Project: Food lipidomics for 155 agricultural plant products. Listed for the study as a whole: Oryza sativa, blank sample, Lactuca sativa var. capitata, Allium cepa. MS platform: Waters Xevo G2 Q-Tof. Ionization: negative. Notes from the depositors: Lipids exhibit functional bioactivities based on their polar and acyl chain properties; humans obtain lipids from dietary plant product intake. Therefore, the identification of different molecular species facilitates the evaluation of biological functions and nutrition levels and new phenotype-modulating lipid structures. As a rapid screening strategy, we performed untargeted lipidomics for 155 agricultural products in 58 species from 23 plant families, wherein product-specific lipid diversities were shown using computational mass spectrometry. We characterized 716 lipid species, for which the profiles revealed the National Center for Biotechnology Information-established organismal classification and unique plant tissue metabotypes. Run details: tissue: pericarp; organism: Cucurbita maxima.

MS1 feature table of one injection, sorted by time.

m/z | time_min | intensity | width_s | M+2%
124.0533 | 12.31 | 2.5e2 | 3 | -
694.4645 | 12.32 | 3.2e2 | 3 | -
195.8108 | 12.32 | 3.9e2 | 1 | -
754.4401 | 12.32 | 2.5e2 | 2 | -
134.0377 | 12.32 | 2.3e2 | 2 | -
770.4334 | 12.34 | 3.1e2 | 2 | -
673.4825 | 12.34 | 5.0e2 | 2 | -
322.7157 | 12.34 | 4.4e2 | 4 | -
162.8392 | 12.34 | 1.9e2 | 3 | -
485.2925 | 12.34 | 3.3e2 | 1 | -
732.4586 | 12.35 | 3.2e2 | 3 | -
110.0390 | 12.35 | 2.9e2 | 2 | -
754.4309 | 12.35 | 4.5e2 | 6 | -
727.3945 | 12.35 | 3.0e2 | 2 | -
320.7191 | 12.36 | 3.9e2 | 2 | -
160.8437 | 12.36 | 3.8e2 | 3 | -
100.9351 | 12.36 | 3.4e2 | 3 | -
695.4689 | 12.36 | 7.4e2 | 4 | -
696.4817 | 12.36 | 4.4e2 | 2 | -
138.0185 | 12.36 | 2.2e2 | 1 | -
755.4369 | 12.37 | 2.4e2 | 2 | -
144.8836 | 12.37 | 4.9e2 | 5 | -
195.8137 | 12.37 | 3.6e2 | 1 | -
219.8424 | 12.38 | 3.2e2 | 2 | -
937.5396 | 12.38 | 2.2e2 | 4 | -
119.0285 | 12.38 | 2.8e2 | 1 | -
124.0465 | 12.38 | 2.0e2 | 2 | -
672.4710 | 12.39 | 5.0e2 | 2 | -
696.4720 | 12.40 | 3.8e2 | 5 | -
789.4006 | 12.40 | 3.0e2 | 1 | -
158.9755 | 12.40 | 2.7e2 | 1 | -
139.0066 | 12.40 | 2.6e2 | 2 | -
938.5531 | 12.41 | 2.5e2 | 2 | -
673.4995 | 12.41 | 4.0e2 | 2 | -
146.9694 | 12.41 | 2.8e2 | 3 | -
112.9972 | 12.41 | 2.6e2 | 2 | -
100.9338 | 12.41 | 2.5e2 | 2 | -
321.9702 | 12.41 | 2.2e2 | 2 | -
130.0452 | 12.42 | 2.3e2 | 2 | -
187.9424 | 12.42 | 2.2e2 | 1 | -
727.4045 | 12.42 | 1.9e2 | 3 | -
673.4773 | 12.42 | 2.8e2 | 2 | -
226.8995 | 12.43 | 3.8e2 | 2 | -
322.7176 | 12.43 | 3.2e2 | 3 | -
134.0395 | 12.43 | 1.9e2 | 2 | -
698.4890 | 12.43 | 3.0e2 | 3 | -
219.8453 | 12.43 | 2.1e2 | 2 | -
324.7165 | 12.44 | 4.2e2 | 3 | -
123.0565 | 12.44 | 3.3e2 | 2 | -
199.7989 | 12.44 | 2.2e2 | 3 | -
139.0039 | 12.45 | 3.0e2 | 2 | -
793.4161 | 12.46 | 3.7e2 | 3 | -
767.4354 | 12.46 | 1.9e2 | 1 | -
734.4715 | 12.47 | 3.2e2 | 1 | -
197.8087 | 12.47 | 6.7e2 | 3 | -
322.7179 | 12.47 | 3.3e2 | 2 | -
696.4570 | 12.48 | 3.4e2 | 3 | -
694.4559 | 12.49 | 4.4e2 | 2 | -
691.4346 | 12.50 | 7.1e2 | 1 | -
729.4152 | 12.50 | 3.2e2 | 2 | -
106.0428 | 12.50 | 3.3e2 | 3 | -
728.4100 | 12.50 | 2.0e2 | 2 | -
127.0560 | 12.51 | 2.5e2 | 2 | -
432.6318 | 12.51 | 1.9e2 | 2 | -
195.8098 | 12.51 | 2.6e2 | 2 | -
672.4779 | 12.52 | 6.2e2 | 1 | -
695.4605 | 12.52 | 5.2e2 | 3 | -
100.9348 | 12.52 | 2.3e2 | 2 | -
187.9404 | 12.52 | 2.2e2 | 4 | -
162.8372 | 12.52 | 2.1e2 | 2 | -
146.9648 | 12.52 | 3.7e2 | 1 | -
698.4803 | 12.53 | 2.6e2 | 3 | -
160.8416 | 12.53 | 2.4e2 | 2 | -
134.0374 | 12.53 | 3.0e2 | 2 | -
320.7189 | 12.54 | 4.1e2 | 7 | -
139.0086 | 12.54 | 3.4e2 | 2 | -
107.0235 | 12.54 | 2.2e2 | 5 | -
729.4231 | 12.54 | 2.4e2 | 1 | -
142.8862 | 12.54 | 3.0e2 | 2 | -
697.4942 | 12.55 | 5.5e2 | 2 | -
123.0573 | 12.56 | 3.9e2 | 2 | -
142.8813 | 12.56 | 2.2e2 | 2 | -
695.4735 | 12.57 | 4.7e2 | 3 | -
169.8734 | 12.57 | 2.1e2 | 2 | -
767.4218 | 12.58 | 3.4e2 | 3 | -
112.0400 | 12.58 | 1.9e2 | 3 | -
121.0341 | 12.59 | 3.4e2 | 1 | -
754.4283 | 12.59 | 3.0e2 | 2 | -
158.9773 | 12.59 | 1.9e2 | 2 | -
322.7199 | 12.59 | 4.9e2 | 4 | -
120.0581 | 12.59 | 3.4e2 | 2 | -
673.4952 | 12.59 | 5.6e2 | 3 | -
672.4713 | 12.59 | 4.7e2 | 6 | -
699.5127 | 12.59 | 2.0e2 | 2 | -
694.4569 | 12.60 | 5.5e2 | 1 | -
324.7148 | 12.60 | 3.7e2 | 1 | -
136.0548 | 12.60 | 1.8e2 | 4 | -
286.7556 | 12.60 | 5.3e2 | 2 | -
672.4609 | 12.60 | 4.8e2 | 2 | -
789.3971 | 12.60 | 3.9e2 | 2 | -
142.8847 | 12.60 | 2.7e2 | 3 | -
146.9678 | 12.61 | 5.0e2 | 1 | -
697.4873 | 12.61 | 4.4e2 | 2 | -
197.8069 | 12.61 | 2.4e2 | 1 | -
739.4776 | 12.61 | 2.0e2 | 3 | -
322.7141 | 12.61 | 5.7e2 | 3 | -
146.9584 | 12.61 | 2.4e2 | 2 | -
697.4751 | 12.62 | 4.4e2 | 2 | -
160.8401 | 12.62 | 2.2e2 | 4 | -
727.4128 | 12.62 | 4.2e2 | 2 | -
695.4799 | 12.63 | 6.3e2 | 2 | -
142.8803 | 12.63 | 4.8e2 | 2 | -
224.9010 | 12.63 | 1.9e2 | 2 | -
106.0410 | 12.64 | 2.6e2 | 3 | -
790.4060 | 12.64 | 4.0e2 | 2 | -
121.0468 | 12.64 | 2.5e2 | 2 | -
767.4109 | 12.64 | 2.5e2 | 3 | -
324.7145 | 12.64 | 2.2e2 | 3 | -
144.8779 | 12.66 | 4.1e2 | 2 | -
123.0540 | 12.66 | 5.0e2 | 1 | -
134.0343 | 12.67 | 6.6e2 | 2 | -
696.4639 | 12.67 | 3.5e2 | 2 | -
729.4212 | 12.67 | 3.4e2 | 2 | -
737.4529 | 12.67 | 3.1e2 | 2 | -
732.4419 | 12.67 | 3.0e2 | 3 | -
182.8368 | 12.67 | 2.4e2 | 2 | -
216.9085 | 12.67 | 3.7e2 | 3 | -
737.4292 | 12.67 | 3.3e2 | 4 | -
219.8491 | 12.68 | 1.8e2 | 2 | -
698.4874 | 12.68 | 5.3e2 | 2 | -
195.8107 | 12.68 | 2.1e2 | 3 | -
216.9033 | 12.68 | 1.9e2 | 2 | -
696.4742 | 12.69 | 7.4e2 | 3 | -
694.4564 | 12.69 | 5.3e2 | 4 | -
322.7115 | 12.69 | 3.0e2 | 2 | -
697.4828 | 12.70 | 5.3e2 | 4 | -
187.9413 | 12.70 | 2.6e2 | 4 | -
148.0524 | 12.70 | 2.1e2 | 1 | -
756.4416 | 12.70 | 3.8e2 | 2 | -
673.4727 | 12.71 | 4.2e2 | 3 | -
767.4189 | 12.71 | 3.6e2 | 2 | -
789.4000 | 12.71 | 3.2e2 | 4 | -
769.4374 | 12.71 | 4.5e2 | 2 | -
219.8429 | 12.73 | 5.0e2 | 2 | -
322.7204 | 12.73 | 3.4e2 | 6 | -
768.4207 | 12.73 | 1.9e2 | 2 | -
144.8822 | 12.73 | 3.9e2 | 3 | -
216.9108 | 12.73 | 2.3e2 | 2 | -
127.0516 | 12.73 | 2.0e2 | 3 | -
106.0404 | 12.73 | 3.0e2 | 2 | -
697.4708 | 12.74 | 7.3e2 | 2 | -
737.4373 | 12.74 | 3.0e2 | 1 | -
791.4019 | 12.74 | 4.1e2 | 3 | -
142.8795 | 12.74 | 2.7e2 | 2 | -
187.9387 | 12.74 | 2.2e2 | 3 | -
698.4879 | 12.75 | 4.7e2 | 2 | -
732.4410 | 12.75 | 3.1e2 | 4 | -
255.8248 | 12.75 | 2.1e2 | 1 | -
322.7142 | 12.75 | 3.2e2 | 2 | -
231.9338 | 12.75 | 2.6e2 | 1 | -
221.8425 | 12.76 | 5.6e2 | 2 | -
320.7179 | 12.76 | 4.9e2 | 3 | -
763.4629 | 12.76 | 3.0e2 | 2 | -
216.9120 | 12.76 | 3.0e2 | 2 | -
697.4853 | 12.76 | 7.4e2 | 5 | -
197.8111 | 12.76 | 5.2e2 | 4 | -
767.4223 | 12.77 | 4.3e2 | 3 | -
792.4267 | 12.77 | 3.7e2 | 1 | -
122.0383 | 12.77 | 2.6e2 | 2 | -
696.4679 | 12.78 | 6.7e2 | 3 | -
769.4409 | 12.78 | 3.7e2 | 1 | -
123.0580 | 12.78 | 3.3e2 | 2 | -
127.0512 | 12.78 | 2.0e2 | 2 | -
692.4473 | 12.78 | 6.5e2 | 4 | -
324.7170 | 12.79 | 3.2e2 | 2 | -
791.4190 | 12.79 | 2.9e2 | 3 | -
169.8737 | 12.79 | 2.7e2 | 1 | -
673.4811 | 12.79 | 6.0e2 | 4 | -
694.4555 | 12.79 | 3.1e2 | 3 | -
124.0541 | 12.80 | 1.8e2 | 3 | -
106.0397 | 12.80 | 2.7e2 | 3 | -
318.7245 | 12.81 | 3.0e2 | 2 | -
324.7082 | 12.81 | 7.2e2 | 1 | -
692.4410 | 12.81 | 6.5e2 | 8 | -
322.7186 | 12.81 | 4.2e2 | 4 | -
187.8593 | 12.81 | 3.4e2 | 3 | -
195.8099 | 12.81 | 2.1e2 | 3 | -
219.8466 | 12.81 | 5.0e2 | 6 | -
789.4324 | 12.81 | 4.6e2 | 1 | -
189.8610 | 12.81 | 2.2e2 | 1 | -
125.0362 | 12.82 | 2.3e2 | 1 | -
221.8471 | 12.83 | 3.4e2 | 3 | -
226.9005 | 12.83 | 1.9e2 | 2 | -
146.9664 | 12.84 | 2.8e2 | 3 | -
769.4438 | 12.84 | 2.6e2 | 3 | -
694.4561 | 12.84 | 4.9e2 | 2 | -
141.8678 | 12.84 | 2.1e2 | 2 | -
789.4056 | 12.85 | 2.6e2 | 2 | -
318.7143 | 12.85 | 2.0e2 | 1 | -
123.0550 | 12.85 | 1.9e2 | 2 | -
